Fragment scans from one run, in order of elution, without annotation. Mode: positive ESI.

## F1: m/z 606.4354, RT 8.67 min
<peaks>
606.4327,8.5
547.4172,3.8
546.4142,8.5
435.2859,8.1
434.2881,26.7
416.2870,3.8
388.2842,5.1
323.1644,18.4
322.1630,100.0
305.1581,3.8
304.1529,26.2
280.1545,6.0
277.1617,5.7
276.1581,46.2
262.1442,6.7
258.1495,5.5
216.1385,4.9
192.0606,5.0
</peaks>

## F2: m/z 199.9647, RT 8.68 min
<peaks>
199.9608,16.3
168.9825,12.6
167.9886,6.7
166.9841,100.0
165.9770,58.9
165.8795,2.1
160.0628,3.2
159.1097,2.4
143.0702,2.3
138.9662,2.4
132.9956,3.6
123.0133,4.5
122.0026,3.0
109.0218,3.4
109.0056,2.0
108.0019,11.7
</peaks>

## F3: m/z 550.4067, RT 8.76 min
<peaks>
550.4068,100.0
532.3910,2.7
520.3834,0.9
384.1128,0.8
309.2954,1.2
308.2966,2.2
297.2877,1.2
295.1666,5.0
294.1665,32.4
282.2799,1.6
280.2532,0.8
254.1821,1.0
198.2297,1.7
177.1232,0.8
157.1249,0.8
136.1204,0.8
130.0464,1.0
120.0650,1.0
</peaks>

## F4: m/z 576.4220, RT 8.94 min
<peaks>
576.4214,100.0
559.4128,0.9
558.4116,4.2
321.1833,6.1
320.1834,28.1
302.1710,1.1
290.1641,1.1
207.1358,0.6
95.0897,0.8
</peaks>

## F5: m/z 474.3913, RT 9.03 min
<peaks>
474.3908,100.0
465.6604,4.0
457.4420,4.0
456.4023,4.9
445.4413,7.0
413.3560,5.3
337.0500,4.1
333.2450,4.8
314.2359,5.0
270.2347,4.7
219.1934,4.5
218.1467,16.5
202.0785,4.5
192.1673,5.1
176.0538,4.6
174.0811,4.2
163.1587,4.7
133.0848,4.8
</peaks>

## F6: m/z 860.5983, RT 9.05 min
<peaks>
860.5962,100.0
547.3298,2.3
535.3187,2.0
534.3246,6.9
533.3165,20.7
520.3171,14.8
519.3087,53.8
511.3326,3.8
497.3252,4.3
405.2004,1.8
364.2888,4.4
280.1551,4.3
272.1893,1.9
262.1424,3.6
262.1195,2.3
258.1741,3.6
254.1830,3.8
240.1544,2.5
</peaks>

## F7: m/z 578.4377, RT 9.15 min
<peaks>
576.5729,6.7
576.4830,8.9
560.4421,6.0
560.3801,7.5
345.0509,3.9
338.3387,3.7
323.1945,24.3
322.2014,100.0
304.1932,6.7
299.1642,3.8
282.2795,5.5
282.2289,3.7
280.2668,4.0
277.1296,4.7
251.0507,5.0
226.2096,3.9
168.0268,5.5
98.0597,4.1
</peaks>

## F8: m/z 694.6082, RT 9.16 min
<peaks>
484.4127,3.4
387.3452,4.0
386.3445,23.6
385.3430,100.0
371.3206,3.1
367.3321,4.1
358.2808,3.3
357.3121,8.9
349.3224,4.4
338.3052,3.4
338.2774,3.5
309.2934,3.5
282.2836,3.7
165.1456,3.0
147.1129,21.3
130.0870,12.7
129.1000,24.3
109.1002,3.6
</peaks>

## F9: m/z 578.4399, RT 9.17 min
<peaks>
578.4420,100.0
560.4281,10.9
351.2999,3.5
350.2870,4.4
323.3207,3.3
323.1915,5.0
322.1979,36.9
308.1787,3.1
305.1888,3.8
296.2608,7.0
283.1957,3.2
281.2533,3.5
279.1940,3.2
250.2101,3.5
177.0942,3.8
159.0912,4.5
159.0142,4.1
116.1150,3.1
</peaks>

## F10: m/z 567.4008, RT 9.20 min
<peaks>
531.3906,13.0
322.3123,20.9
310.3151,13.9
282.2618,14.6
255.2579,23.2
254.2511,100.0
241.2392,28.7
241.1945,16.7
240.2360,41.1
227.2209,37.5
226.2166,20.9
226.1149,12.6
217.1928,14.1
197.1245,16.3
187.1485,12.5
138.0756,19.7
123.1170,17.4
98.9860,13.2
</peaks>

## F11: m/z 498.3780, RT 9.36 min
<peaks>
496.4633,4.1
457.3829,4.1
242.1106,6.5
241.1028,29.6
223.1201,3.9
208.1259,15.9
207.1166,100.0
194.1835,4.2
163.0522,5.4
137.0882,3.6
137.0408,76.1
129.0696,38.2
121.0710,5.2
115.0482,4.2
106.0420,3.8
105.0294,4.1
103.0310,3.6
101.0756,4.1
</peaks>

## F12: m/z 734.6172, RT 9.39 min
<peaks>
734.6064,11.7
732.5709,5.2
731.6161,4.6
731.5535,11.4
562.4004,3.7
427.3514,5.3
426.3517,23.7
425.3473,100.0
413.3497,12.5
412.3335,8.0
411.3327,29.4
399.3332,9.8
398.3136,4.8
397.3145,11.1
385.3341,5.0
366.3015,5.6
175.1177,4.9
158.0928,7.7
</peaks>

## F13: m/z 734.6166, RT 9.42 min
<peaks>
734.6143,16.6
731.5301,4.0
439.3583,7.7
427.3687,4.3
426.3496,35.9
425.3481,100.0
413.3447,18.7
412.3546,8.6
411.3368,39.7
399.3308,9.5
397.3156,15.4
385.3331,4.1
243.1359,3.5
175.1164,9.0
158.0926,8.5
147.1096,5.5
124.0892,3.2
115.0857,4.1
</peaks>

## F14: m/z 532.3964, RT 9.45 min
<peaks>
532.4004,100.0
431.2261,2.6
430.2163,3.8
363.7934,2.4
336.8006,3.5
332.1350,2.2
277.1508,6.1
277.1253,2.2
276.1546,19.9
263.2706,2.3
256.2343,2.4
224.0884,2.3
168.0006,6.4
166.9790,2.4
156.9922,2.3
109.1033,2.6
107.0866,2.7
95.0941,2.6
</peaks>

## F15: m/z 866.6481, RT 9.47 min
<peaks>
544.3693,13.3
543.3655,30.7
539.3730,14.9
527.3612,11.8
526.3599,33.3
525.3550,100.0
512.3464,17.7
511.3369,40.4
304.2102,10.3
296.2945,18.8
286.2022,34.1
276.1819,16.7
272.1891,11.3
268.1917,25.5
258.1728,24.1
254.1745,10.4
240.1620,70.3
212.1622,11.6
</peaks>

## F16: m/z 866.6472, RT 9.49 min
<peaks>
544.3555,10.2
543.3610,22.2
529.3516,10.1
526.3564,29.2
525.3564,100.0
511.3369,17.5
507.3392,9.0
324.2959,12.8
296.2925,13.2
286.2000,14.9
276.1824,15.0
269.1956,11.1
268.1910,49.0
259.1694,10.1
258.1712,15.3
254.1769,15.5
240.1590,52.7
106.0481,10.1
</peaks>

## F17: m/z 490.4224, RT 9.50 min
<peaks>
490.4185,100.0
488.4315,19.6
488.3820,4.8
488.2973,6.2
487.3807,5.9
394.3833,7.5
381.2589,73.2
326.2704,9.2
269.1482,11.7
242.2424,10.5
241.8700,7.2
222.2269,10.8
181.1242,4.9
175.9889,10.8
107.0517,10.9
</peaks>

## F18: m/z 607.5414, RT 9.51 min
<peaks>
309.2973,2.5
308.2924,3.2
298.2709,2.1
282.2747,5.9
281.2688,5.2
280.2617,49.4
272.2554,4.2
268.2662,2.3
256.2468,3.0
255.2492,13.3
254.2472,100.0
237.2209,2.7
</peaks>

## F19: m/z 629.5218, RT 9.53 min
<peaks>
629.5229,100.0
627.5310,27.3
389.3035,6.8
385.3042,9.6
377.2836,8.6
376.2847,48.9
371.2987,15.0
353.2820,6.0
350.2656,54.6
348.2440,15.1
339.3053,5.5
325.2798,8.1
239.2392,9.1
143.0759,5.3
137.0679,9.5
116.0686,15.9
115.0866,33.9
109.1026,9.1
</peaks>

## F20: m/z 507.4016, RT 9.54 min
<peaks>
507.3987,100.0
505.3460,11.3
504.4329,17.9
504.2725,9.5
448.4944,9.5
428.4199,9.5
336.2249,11.5
316.6720,13.7
271.2684,10.7
268.1976,13.3
267.1875,13.2
263.1956,9.8
253.2402,14.4
215.1719,10.2
169.9825,21.7
168.9916,19.9
167.9909,75.7
110.0179,14.4
</peaks>

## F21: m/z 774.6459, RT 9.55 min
<peaks>
772.7126,2.4
771.6720,2.9
666.5230,4.0
536.3840,2.9
441.3651,7.0
440.3674,32.8
439.3625,100.0
426.3530,5.1
425.3459,9.3
422.3447,3.0
411.3226,3.1
382.2237,3.9
380.3149,3.1
379.3234,4.3
313.2608,3.2
219.1089,2.7
175.1181,4.2
158.0899,3.9
</peaks>

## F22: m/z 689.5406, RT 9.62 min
<peaks>
689.5344,100.0
687.5330,23.4
686.5316,7.8
673.5094,3.7
615.3752,3.2
575.4507,10.9
559.3475,3.3
429.2570,3.1
373.3039,3.6
351.2571,5.6
350.2595,36.9
278.2339,3.7
137.0618,9.2
133.1063,4.6
130.0979,3.4
118.0637,3.6
115.0813,4.5
113.0710,3.7
</peaks>

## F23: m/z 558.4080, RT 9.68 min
<peaks>
555.5386,22.9
540.3660,26.0
464.2707,23.6
430.4127,23.6
392.4019,28.4
303.1937,32.1
303.1679,66.1
302.2004,89.3
302.1675,100.0
283.2676,30.3
264.2956,26.3
254.2542,23.6
254.1889,25.1
164.1307,27.8
164.0292,36.4
144.0562,23.2
126.0652,24.2
105.0748,30.0
</peaks>

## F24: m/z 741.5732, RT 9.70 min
<peaks>
741.5688,100.0
739.5494,4.1
739.4844,14.4
704.4620,2.3
701.4366,2.4
413.3314,3.0
411.3484,3.7
411.3194,3.7
378.3045,2.5
377.2903,15.8
376.2844,48.1
367.3239,3.0
358.2684,3.7
351.2672,2.2
308.2810,3.8
258.2194,2.4
217.0906,2.5
161.1331,2.6
</peaks>

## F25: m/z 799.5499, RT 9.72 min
<peaks>
782.5579,3.5
781.5438,4.4
708.5532,2.3
707.5379,8.7
706.5326,37.1
705.5289,100.0
229.0827,9.4
228.0772,2.4
213.0490,5.6
</peaks>

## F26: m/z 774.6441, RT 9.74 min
<peaks>
772.5804,3.3
441.3676,7.9
440.3651,28.1
439.4724,3.2
439.4433,3.4
439.3564,100.0
439.2944,6.3
427.3605,3.0
425.3406,3.1
423.3295,5.1
422.3327,4.6
265.0779,3.1
220.1025,3.6
193.1330,4.4
184.0700,3.7
158.0850,3.2
116.0738,3.0
112.0864,3.9
</peaks>

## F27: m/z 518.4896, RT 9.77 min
<peaks>
518.4943,19.2
516.4685,6.2
516.3835,8.7
515.3574,9.1
449.4629,10.9
448.4476,100.0
422.4267,7.6
406.4366,7.3
353.3009,11.8
314.3327,7.2
313.3291,31.4
312.3253,69.1
289.2457,9.3
252.2333,15.6
234.2289,7.7
182.1919,35.1
135.1206,13.4
100.1104,8.7
</peaks>

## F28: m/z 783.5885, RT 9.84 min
<peaks>
783.5876,100.0
781.6022,1.6
781.5342,3.4
780.5457,3.5
779.5589,1.8
620.2636,1.5
503.3208,2.1
502.3235,5.4
501.3326,9.9
401.3100,1.8
243.1358,3.5
239.1789,1.9
219.1110,5.9
187.0917,1.9
184.0625,2.4
180.1185,1.9
130.0913,1.8
110.1054,2.0
</peaks>

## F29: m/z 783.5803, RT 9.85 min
<peaks>
783.5860,100.0
781.5634,4.2
781.5006,4.6
780.5732,4.5
779.5515,4.3
765.5974,4.9
645.5502,3.5
563.2154,5.0
527.3580,3.5
502.3322,4.7
501.3278,20.7
497.3470,3.8
465.3526,3.8
265.1204,3.7
240.1572,5.1
231.0070,3.9
219.1107,15.8
179.1222,4.2
</peaks>

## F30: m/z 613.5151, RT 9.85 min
<peaks>
613.5136,33.7
611.5432,21.5
385.3095,9.2
383.3354,8.7
373.3068,8.0
369.3028,10.2
357.2730,11.7
355.2893,11.7
349.2894,20.6
337.2865,13.9
263.1252,7.5
219.1749,7.6
155.0813,11.3
142.0631,11.6
133.0982,16.1
116.0663,14.0
115.0866,100.0
108.0871,8.7
</peaks>

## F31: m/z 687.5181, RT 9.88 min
<peaks>
687.5141,100.0
685.5913,3.3
685.4995,5.6
684.5548,4.3
684.5054,2.9
671.5453,2.3
644.9319,2.4
575.4510,3.4
572.5446,2.3
349.2804,2.7
311.2133,2.2
196.1029,2.1
181.9908,2.2
161.1578,2.2
159.1129,2.2
137.0679,14.8
116.0588,2.5
105.0885,2.4
</peaks>

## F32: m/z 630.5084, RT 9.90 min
<peaks>
630.5071,100.0
628.5104,5.1
627.5312,5.4
533.4191,4.5
532.4411,12.5
531.4415,20.2
385.3093,4.6
374.2622,11.8
372.2887,4.2
371.2917,10.5
368.2837,8.0
353.2768,5.1
335.2653,7.0
173.0915,6.8
147.1195,5.4
123.1194,5.4
116.0697,7.1
115.0846,27.2
</peaks>

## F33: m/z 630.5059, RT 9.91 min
<peaks>
630.5068,100.0
628.5280,4.4
627.5272,5.1
532.4414,7.3
531.4396,15.4
385.3061,4.1
375.2723,9.3
374.2673,17.0
371.3318,4.3
371.2892,10.6
357.3050,5.0
354.2604,4.7
335.2674,4.0
159.0769,7.2
133.0993,3.4
116.0730,3.5
115.0838,20.5
98.0618,3.8
</peaks>

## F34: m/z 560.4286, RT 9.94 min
<peaks>
560.4208,100.0
558.4254,3.5
542.5259,3.4
515.3608,3.3
514.5311,3.6
501.4710,2.4
459.2767,2.9
445.4696,3.0
305.1899,6.8
304.2449,4.2
304.1858,21.9
284.1519,2.9
238.1802,4.1
236.1172,5.2
231.0257,2.9
170.1191,5.5
165.0942,4.6
161.0381,4.8
</peaks>

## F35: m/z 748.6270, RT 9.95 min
<peaks>
746.6155,10.4
746.5431,4.7
745.5162,3.9
440.3645,9.7
439.3655,46.1
425.3439,22.3
414.3499,30.1
413.3503,100.0
412.3380,36.5
411.3334,88.8
396.3245,12.2
395.3244,4.6
394.3195,5.6
257.1723,7.4
257.1510,9.1
193.1326,8.0
175.1213,13.9
158.0991,5.9
</peaks>

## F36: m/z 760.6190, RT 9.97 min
<peaks>
760.6276,10.9
758.5599,3.1
757.5629,4.3
723.5292,2.7
453.3752,3.4
440.3682,2.7
439.3625,11.3
427.3686,2.8
427.3491,3.0
426.3487,26.1
425.3436,100.0
411.3368,9.4
408.2776,2.5
396.3159,3.4
175.1163,9.1
160.1223,2.6
158.0897,7.4
116.0710,3.8
</peaks>

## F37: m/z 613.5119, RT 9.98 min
<peaks>
613.5046,47.6
403.3160,16.7
403.2896,17.1
387.3008,17.0
385.3067,45.6
373.2770,18.5
368.2851,18.3
367.2838,17.1
357.2782,26.5
352.2884,16.9
351.3087,28.7
338.2607,21.3
337.2793,23.6
236.2037,20.2
159.0710,30.6
141.0641,17.7
133.0960,33.6
115.0842,100.0
</peaks>

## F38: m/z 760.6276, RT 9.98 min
<peaks>
760.6340,9.9
758.6091,4.1
758.5657,3.2
758.5090,3.7
757.6116,8.2
439.3624,14.6
427.3551,4.7
426.3530,27.4
425.3479,100.0
413.3365,4.5
412.3529,3.7
411.3260,8.0
409.3456,3.7
408.3133,7.0
367.2607,2.8
366.3048,2.9
175.1130,6.7
158.0923,5.3
</peaks>

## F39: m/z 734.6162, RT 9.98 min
<peaks>
732.6160,8.3
732.5472,5.7
731.5919,9.9
439.3518,5.3
427.3841,5.9
426.3521,26.0
425.3489,100.0
414.3512,7.6
414.3253,7.9
413.3434,21.8
412.3425,8.9
411.3274,36.0
408.3179,10.1
400.3284,11.4
399.3303,16.0
398.3029,11.9
397.3143,21.7
352.2836,5.5
</peaks>

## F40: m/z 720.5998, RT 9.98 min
<peaks>
718.6033,6.3
718.5511,10.1
717.6082,7.5
608.4066,6.1
450.2743,4.5
425.3572,7.7
414.3516,21.7
413.3477,100.0
412.3389,17.0
411.3348,69.2
399.3462,5.8
398.3317,5.5
397.3310,12.2
386.3221,10.5
385.3206,45.9
383.2845,5.7
306.1418,4.5
158.0936,11.2
</peaks>

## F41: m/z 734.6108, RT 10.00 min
<peaks>
731.6050,8.0
497.2832,6.7
439.3567,8.2
427.3567,6.0
426.3481,41.1
425.3470,100.0
413.3485,42.8
412.3282,8.4
411.3364,59.8
408.3248,5.1
399.3307,11.6
398.3083,5.2
397.3180,16.0
391.2495,4.4
385.3241,5.4
354.2998,6.2
175.1149,18.6
158.0885,7.4
</peaks>

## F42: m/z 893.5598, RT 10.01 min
<peaks>
890.5975,2.8
616.3594,2.6
616.2353,6.0
615.3253,4.5
615.2491,16.4
614.2228,4.1
608.4091,2.5
583.2485,7.4
542.2380,3.6
541.2518,5.9
541.2201,6.4
540.4051,2.8
540.2787,19.1
540.2285,35.6
539.2319,100.0
538.2169,2.5
472.1924,2.7
268.2784,3.5
</peaks>

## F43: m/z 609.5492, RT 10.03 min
<peaks>
609.5482,3.7
606.5990,4.3
385.3065,3.6
352.2917,5.8
351.3045,5.6
338.2779,4.8
338.2546,6.3
337.2990,3.6
301.2940,3.6
300.2904,9.7
300.2637,3.4
294.2768,3.5
283.2905,18.3
282.2819,100.0
254.2482,9.0
237.2223,4.2
209.2031,3.4
115.0837,12.7
</peaks>

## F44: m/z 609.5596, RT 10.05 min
<peaks>
607.5136,15.0
606.6258,13.7
551.5258,14.1
385.3117,25.6
368.2797,27.0
353.2964,13.0
351.3015,16.3
337.2920,25.1
323.2586,13.1
300.2851,13.6
283.2856,20.8
282.2780,100.0
254.2551,15.1
223.1919,13.7
159.0789,15.0
141.0684,13.4
116.0641,13.9
115.0886,46.2
</peaks>

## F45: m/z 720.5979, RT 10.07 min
<peaks>
717.6976,5.9
717.5768,9.2
425.3473,8.5
414.3458,17.8
413.3460,100.0
412.3396,19.5
411.3367,82.9
399.3315,6.6
397.3173,7.4
394.3172,8.3
386.3314,9.4
385.3210,30.1
368.2888,9.1
354.3013,6.2
350.2622,6.2
175.1173,11.1
158.0938,11.4
116.0699,5.6
</peaks>

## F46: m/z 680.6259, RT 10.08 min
<peaks>
415.3096,3.6
385.3013,3.9
384.2931,3.1
383.2908,3.7
350.2769,3.1
337.2975,3.3
336.2902,7.2
309.3017,5.4
308.2909,9.7
300.2854,16.6
284.2895,5.2
283.2803,12.6
282.2762,100.0
280.2616,4.1
174.0702,3.1
135.1198,3.2
116.0734,3.1
115.0833,16.3
</peaks>

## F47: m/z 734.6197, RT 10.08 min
<peaks>
734.6306,25.9
439.3866,5.6
427.3674,7.1
426.3581,32.0
425.3568,100.0
414.3709,12.1
413.3524,34.1
412.3600,9.3
411.3435,36.7
408.3216,6.2
399.3367,14.4
398.3312,8.8
397.3206,18.8
282.2901,9.2
217.1083,6.3
175.1406,5.5
158.0941,7.9
116.0642,6.4
</peaks>

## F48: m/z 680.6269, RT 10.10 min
<peaks>
678.5826,2.8
677.5341,2.6
677.4080,3.2
397.3046,2.7
383.2907,6.8
376.2827,15.7
336.2875,8.9
327.2685,2.5
308.2960,13.1
300.2896,11.3
294.2754,3.9
283.2819,19.8
282.2786,100.0
173.0958,3.3
159.0779,2.9
141.0667,4.0
129.1011,5.3
115.0862,11.2
</peaks>

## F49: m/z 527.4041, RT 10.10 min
<peaks>
527.4026,9.7
525.5468,3.5
524.5801,2.7
503.5452,3.0
434.4573,2.7
409.8235,2.7
381.2279,3.3
315.2264,3.9
302.2136,26.1
301.2726,3.1
301.2109,100.0
301.1688,4.8
272.1592,2.6
271.1652,10.2
269.2043,3.3
196.2119,3.0
147.1179,3.1
131.0801,3.0
</peaks>

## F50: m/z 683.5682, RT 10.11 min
<peaks>
683.5651,100.0
681.5364,16.4
417.3247,2.9
399.3167,6.2
381.3038,2.8
378.2938,4.9
377.2874,19.0
376.2816,97.0
339.2873,3.1
336.2856,3.0
308.2955,6.2
300.2850,7.8
283.2813,11.1
282.2760,39.7
173.0923,4.0
155.0773,2.8
129.1007,4.3
115.0852,13.7
</peaks>

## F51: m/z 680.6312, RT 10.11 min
<peaks>
677.5500,6.4
536.4690,5.2
417.3242,7.6
411.3209,8.1
403.3167,4.6
401.2959,4.1
385.3157,6.8
384.2947,4.5
383.2994,8.7
377.2897,11.1
376.2830,100.0
336.2884,9.0
308.2938,13.0
300.2875,12.9
283.2837,12.8
282.2778,86.9
129.0995,10.3
115.0848,26.1
</peaks>

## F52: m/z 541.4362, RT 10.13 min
<peaks>
541.4330,100.0
539.5361,9.5
539.4659,7.4
539.3438,6.1
538.5257,6.1
402.2841,9.5
401.2803,61.8
286.1959,6.8
268.1869,8.5
263.1273,10.8
262.1268,9.3
261.1208,26.7
261.0903,6.6
233.0942,8.5
181.1583,7.2
167.9937,9.5
157.0984,13.4
107.0858,11.9
</peaks>

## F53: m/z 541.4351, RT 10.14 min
<peaks>
541.4315,100.0
538.5249,7.5
441.8044,7.6
402.2828,26.5
401.4515,7.2
401.4092,7.9
401.2784,89.4
311.2861,6.9
285.2052,9.1
268.1881,13.0
263.0763,7.0
261.1242,35.5
256.2602,7.0
242.2060,7.0
237.1667,7.7
186.0554,8.9
169.9850,6.9
120.9943,10.8
</peaks>

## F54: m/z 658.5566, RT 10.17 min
<peaks>
658.5571,66.0
656.5967,5.0
656.5467,15.2
655.5498,16.9
417.3250,5.2
404.3221,5.9
399.3108,5.1
389.2790,7.9
377.2859,38.8
376.2808,100.0
376.2302,4.8
365.2835,7.2
364.2790,64.3
350.2674,12.9
308.2890,4.6
294.2771,11.9
283.2715,5.0
129.1048,8.8
</peaks>

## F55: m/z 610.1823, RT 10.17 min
<peaks>
607.5338,18.2
400.9840,29.0
367.2971,18.8
356.0681,27.8
355.0675,81.6
352.2857,26.2
351.3026,32.1
337.2953,19.3
285.0114,36.3
282.2762,17.9
281.0495,36.2
280.1886,16.0
267.0032,25.1
239.0939,25.0
231.0779,16.5
149.0449,20.0
133.0972,16.1
115.0854,100.0
</peaks>

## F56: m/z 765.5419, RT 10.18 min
<peaks>
765.5382,100.0
763.6584,2.7
763.5104,3.2
762.6473,4.3
453.3807,3.0
440.3701,3.5
439.3543,6.6
428.3580,2.9
427.3560,7.3
426.3469,13.4
425.3501,11.7
413.3503,2.5
227.0908,2.3
175.1146,4.3
116.0678,2.9
115.0979,2.1
114.1045,3.1
107.0824,2.3
</peaks>

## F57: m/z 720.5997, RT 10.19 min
<peaks>
718.5726,7.5
717.5687,5.6
425.3484,5.8
414.3483,18.0
413.3479,100.0
412.3351,20.9
411.3296,84.8
397.3179,8.8
396.3217,11.6
395.3434,6.2
394.2561,4.6
386.3183,12.0
385.3177,42.8
378.2960,4.7
353.2806,5.1
175.1188,8.8
158.0941,12.5
112.0816,5.9
</peaks>

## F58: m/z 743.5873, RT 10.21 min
<peaks>
743.5814,51.1
741.5101,8.3
725.5273,3.5
439.3578,4.6
425.3372,7.4
413.3470,8.5
412.3332,16.0
411.3309,100.0
394.3022,3.9
379.2986,7.9
378.2949,17.5
377.2967,6.6
376.2735,10.7
196.0965,4.9
175.1069,4.8
175.0847,3.5
158.0900,4.2
115.0881,3.5
</peaks>

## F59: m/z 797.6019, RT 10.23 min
<peaks>
797.6015,100.0
795.5259,6.2
781.5302,3.7
723.5295,6.2
716.4090,3.3
706.5076,3.5
705.5238,10.2
677.5925,3.4
655.5513,3.3
542.3605,4.1
537.1714,3.5
503.3407,4.8
502.3350,7.4
501.3274,10.1
247.0970,3.8
219.1091,14.8
166.1322,3.4
163.1459,3.4
</peaks>

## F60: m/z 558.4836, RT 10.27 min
<peaks>
558.4830,100.0
556.5257,1.9
556.4896,1.7
552.4574,1.9
529.5272,1.8
497.3785,1.8
358.2953,1.5
323.2346,1.6
302.2448,2.2
295.2676,1.4
282.2081,1.6
280.2651,3.0
275.1710,1.7
275.1375,1.5
268.1886,1.8
242.8818,1.6
115.9625,2.3
101.0632,2.1
</peaks>

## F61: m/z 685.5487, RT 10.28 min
<peaks>
685.5490,100.0
683.5573,9.0
683.5005,3.4
682.6204,2.4
682.5598,10.2
681.5654,2.2
672.5146,1.7
575.4716,5.1
474.3265,1.8
417.3324,1.8
403.3095,1.8
400.2969,2.9
399.2979,3.4
390.2920,2.7
389.2745,2.9
385.3015,2.6
367.2948,1.8
137.0674,7.3
</peaks>

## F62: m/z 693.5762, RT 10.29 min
<peaks>
693.5800,61.2
691.5480,46.2
691.4691,15.7
690.5429,100.0
673.5502,14.9
673.5163,22.7
629.5182,16.5
576.4660,15.3
429.3442,27.6
412.3129,20.9
411.3203,44.0
394.2979,25.2
385.3150,57.5
375.2951,22.8
365.3163,24.3
175.1201,16.9
137.0714,24.7
115.0889,22.2
</peaks>

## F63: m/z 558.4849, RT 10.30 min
<peaks>
558.4874,100.0
556.4942,5.6
556.1302,3.7
555.2687,7.1
543.3588,5.3
491.3986,20.3
402.2888,6.9
362.9217,4.2
347.2001,7.0
345.9952,5.5
289.7156,8.2
283.2125,4.4
282.2697,5.5
282.2050,6.8
280.2644,15.1
262.1348,7.5
255.2263,6.3
239.2114,14.7
</peaks>

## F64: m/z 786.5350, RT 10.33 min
<peaks>
786.5287,3.0
766.5848,2.4
663.4521,5.9
608.3829,6.4
607.4005,9.0
553.3276,2.4
552.3282,3.5
551.3275,13.2
496.2615,2.3
496.2219,2.6
495.4023,2.3
495.2765,4.5
440.3609,2.6
437.4211,3.0
125.1094,3.9
125.0835,24.0
124.0859,100.0
123.0877,9.7
</peaks>

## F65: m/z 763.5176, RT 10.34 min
<peaks>
763.5180,5.1
761.6310,6.5
761.5644,4.3
760.6344,4.1
759.5749,3.6
440.3641,6.1
439.3603,9.7
429.3391,4.2
427.3465,11.3
426.3474,29.6
425.3463,76.9
413.3383,9.0
411.3284,5.0
408.3307,6.2
366.3062,5.5
103.1338,3.6
101.0707,100.0
98.0735,4.7
</peaks>

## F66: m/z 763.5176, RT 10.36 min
<peaks>
763.5273,3.5
761.6326,15.0
760.6266,6.1
760.5406,4.0
440.3658,6.6
439.3688,9.9
428.3596,3.5
427.3532,7.1
426.3494,51.2
425.3518,100.0
413.3416,8.5
411.3331,14.1
408.3230,5.0
366.2972,3.3
175.1216,3.1
158.0893,5.7
102.0798,3.4
101.0690,55.6
</peaks>

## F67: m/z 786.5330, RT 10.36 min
<peaks>
784.5947,8.0
784.1324,7.5
783.6031,6.9
719.4269,6.2
664.4606,8.7
607.3831,15.7
495.2604,23.3
453.3798,11.1
448.3512,6.7
439.3672,8.5
419.3362,6.2
379.1460,8.6
321.2028,6.7
257.1453,11.8
204.0148,6.2
125.0956,8.6
124.0867,100.0
123.0942,14.9
</peaks>

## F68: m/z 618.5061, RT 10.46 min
<peaks>
618.5068,100.0
558.0325,2.4
540.0085,7.7
477.9887,5.0
475.9904,2.1
455.9844,1.9
415.9719,2.2
378.2986,2.1
364.2722,3.6
363.2729,4.5
362.2657,23.3
351.2739,3.0
350.2666,12.4
332.2649,1.6
331.9442,1.5
311.9483,1.8
232.2019,1.7
201.0098,1.6
</peaks>

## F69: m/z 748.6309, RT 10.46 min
<peaks>
748.6310,14.8
746.6766,3.0
746.6151,6.8
441.3678,6.1
440.3680,9.4
439.3654,34.5
426.3531,7.6
425.3932,3.3
425.3459,17.0
415.3531,5.3
414.3498,22.8
413.3479,100.0
412.3339,15.1
411.3326,62.7
396.3157,6.7
175.1175,15.2
158.0904,5.5
112.0851,5.5
</peaks>

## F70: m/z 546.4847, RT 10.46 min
<peaks>
546.4857,100.0
544.5026,6.1
543.4956,4.9
513.4756,8.5
512.4869,4.5
504.4391,4.2
494.0147,6.3
485.4942,3.8
457.2299,3.6
428.4071,4.8
417.3677,6.8
309.1360,5.1
308.2853,6.3
305.2667,8.6
290.2372,7.3
282.2836,6.0
230.9348,5.1
223.1117,10.2
</peaks>

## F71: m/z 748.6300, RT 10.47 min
<peaks>
748.6240,18.3
746.6222,12.2
615.4971,4.8
441.3747,4.5
440.3653,7.8
439.3598,51.3
426.3479,6.4
425.3472,31.6
415.3563,3.5
414.3485,27.2
413.3456,100.0
412.3304,16.5
411.3290,58.5
396.3220,6.4
394.3036,3.5
175.1202,6.9
158.0925,11.8
116.0678,4.0
</peaks>

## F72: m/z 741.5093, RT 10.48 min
<peaks>
741.5102,100.0
739.6459,4.9
739.6055,5.2
728.5626,4.0
727.5583,3.7
697.4258,4.4
674.5598,5.0
673.5558,4.2
615.4937,5.0
453.1042,3.9
440.3562,3.9
415.3597,4.7
411.3377,4.5
399.2170,4.8
393.3127,5.9
391.2854,4.3
196.1008,5.0
128.0679,4.0
</peaks>

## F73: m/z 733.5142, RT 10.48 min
<peaks>
733.5131,100.0
731.6235,4.6
427.3587,4.9
426.3500,12.0
425.3474,78.3
413.3454,16.3
412.3383,12.2
411.3301,25.6
400.3381,5.2
399.3255,8.4
397.3240,8.6
324.1294,4.3
257.0786,3.6
256.0685,5.6
243.0596,7.0
242.0507,5.6
205.0473,4.5
175.1170,8.7
</peaks>

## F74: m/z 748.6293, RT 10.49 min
<peaks>
748.6360,22.9
746.6063,7.4
441.3742,3.2
440.3672,13.2
439.3627,59.5
427.3511,4.7
426.3487,12.2
425.3524,17.6
415.3592,4.2
414.3536,18.2
413.3474,100.0
412.3325,17.7
411.3331,53.3
396.3240,4.2
354.3101,3.2
353.2809,3.8
175.1152,8.1
158.0931,6.3
</peaks>

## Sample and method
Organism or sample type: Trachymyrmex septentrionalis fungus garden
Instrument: maXis
Extract: dichloromethane-methanol 2:1
Material: fungus garden
Method: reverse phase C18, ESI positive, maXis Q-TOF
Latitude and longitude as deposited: 34.92 N, 79.35 W
Study: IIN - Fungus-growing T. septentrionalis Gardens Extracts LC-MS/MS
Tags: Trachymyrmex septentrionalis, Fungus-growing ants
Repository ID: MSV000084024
